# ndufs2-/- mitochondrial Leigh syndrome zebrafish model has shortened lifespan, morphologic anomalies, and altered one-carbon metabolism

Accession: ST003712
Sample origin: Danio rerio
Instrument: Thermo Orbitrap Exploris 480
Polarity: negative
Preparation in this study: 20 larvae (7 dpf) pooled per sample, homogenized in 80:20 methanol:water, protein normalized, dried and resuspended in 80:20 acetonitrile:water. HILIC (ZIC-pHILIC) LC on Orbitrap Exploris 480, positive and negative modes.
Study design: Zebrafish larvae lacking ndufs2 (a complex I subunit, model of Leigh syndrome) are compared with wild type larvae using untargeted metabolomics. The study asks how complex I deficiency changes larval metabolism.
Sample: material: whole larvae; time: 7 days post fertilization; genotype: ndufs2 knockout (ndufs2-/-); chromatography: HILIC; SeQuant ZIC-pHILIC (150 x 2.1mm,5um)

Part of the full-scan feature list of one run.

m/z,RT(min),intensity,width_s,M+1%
227.141,4.56,2.2e5,31,-
257.240,4.56,1.7e5,17,-
177.023,4.59,6.2e5,4,-
178.037,4.59,3.5e5,7,-
170.083,4.59,3.2e5,19,-
612.161,4.59,2.3e5,7,-
224.166,4.59,1.9e5,30,-
728.896,4.59,1.8e5,26,75
176.039,4.61,1.3e6,20,-
137.036,4.61,6.7e5,6,-
482.255,4.61,3.6e5,10,66
201.125,4.61,3.3e5,10,-
125.025,4.61,1.9e5,21,-
494.255,4.61,1.5e5,40,64
186.114,4.63,1.9e6,24,11
85.030,4.63,9.7e5,19,-
84.951,4.63,8.6e5,4,-
445.085,4.63,7.3e5,20,-
236.079,4.66,1.1e6,4,-
145.051,4.66,8.9e5,23,-
148.062,4.66,4.7e5,39,-
481.749,4.66,3.0e5,13,-
458.091,4.66,2.5e5,13,-
474.065,4.66,2.1e5,10,-
669.118,4.66,2.1e5,23,-
778.133,4.66,1.7e5,11,-
633.141,4.66,1.4e5,11,-
261.135,4.66,1.4e5,17,-
145.015,4.68,1.4e6,14,-
127.004,4.68,4.1e5,11,-
368.017,4.68,3.3e5,32,-
461.059,4.68,3.1e5,21,-
628.136,4.68,3.0e5,10,-
440.107,4.68,2.3e5,11,-
762.159,4.68,2.0e5,10,-
84.951,4.71,2.2e6,9,-
112.052,4.71,1.7e6,20,-
177.023,4.71,1.3e6,13,-
294.077,4.71,1.2e6,19,-
327.024,4.71,1.2e6,11,10
234.081,4.71,1.2e6,23,-
143.035,4.71,3.8e5,19,-
482.255,4.71,3.8e5,17,61
145.087,4.71,2.0e5,29,-
151.062,4.71,1.9e5,27,-
272.041,4.71,1.8e5,20,-
629.131,4.71,1.7e5,19,-
160.936,4.71,1.6e5,96,-
539.251,4.73,2.0e6,23,32
206.069,4.73,6.1e5,19,-
332.059,4.73,6.0e5,20,-
273.146,4.73,5.7e5,47,-
928.233,4.73,5.0e5,14,44
906.251,4.73,4.4e5,17,39
377.091,4.73,4.0e5,21,-
180.034,4.73,3.4e5,17,-
400.028,4.73,3.3e5,13,-
1053.664,4.73,3.0e5,9,-
922.225,4.73,2.7e5,13,-
709.137,4.73,2.0e5,17,-
423.102,4.73,1.7e5,21,-
529.173,4.73,1.6e5,13,-
255.197,4.73,1.4e5,122,-
379.043,4.73,1.4e5,10,-
114.056,4.73,1.4e5,17,-
627.133,4.75,1.8e6,20,-
392.062,4.75,8.0e5,19,-
251.079,4.75,4.6e5,14,-
126.056,4.75,4.0e5,16,-
589.193,4.75,2.4e5,14,-
538.155,4.75,2.2e5,16,-
285.271,4.75,2.0e5,7,-
227.998,4.75,1.9e5,19,-
432.643,4.75,1.8e5,29,-
298.247,4.75,1.5e5,33,-
693.163,4.75,1.4e5,23,-
178.037,4.78,9.6e5,13,-
944.207,4.78,5.2e5,19,-
685.092,4.78,3.0e5,17,-
110.976,4.78,1.8e5,13,-
110.025,4.78,1.7e5,37,-
147.030,4.78,1.6e5,30,-
446.088,4.78,1.6e5,24,-
191.058,4.78,1.6e5,16,-
888.455,4.78,1.5e5,34,-
834.343,4.78,1.5e5,14,-
452.106,4.80,2.2e6,16,19
330.062,4.80,1.7e6,21,13
164.058,4.80,1.3e6,29,-
590.174,4.80,1.2e6,16,-
537.235,4.80,8.7e5,21,23
306.059,4.80,7.8e5,17,-
231.136,4.80,4.4e5,19,-
901.969,4.80,4.1e5,11,-
372.080,4.80,2.0e5,14,-
192.042,4.80,1.9e5,11,-
200.057,4.80,1.8e5,20,-
759.290,4.80,1.5e5,31,-
406.068,4.80,1.5e5,9,-
297.154,4.80,1.4e5,13,-
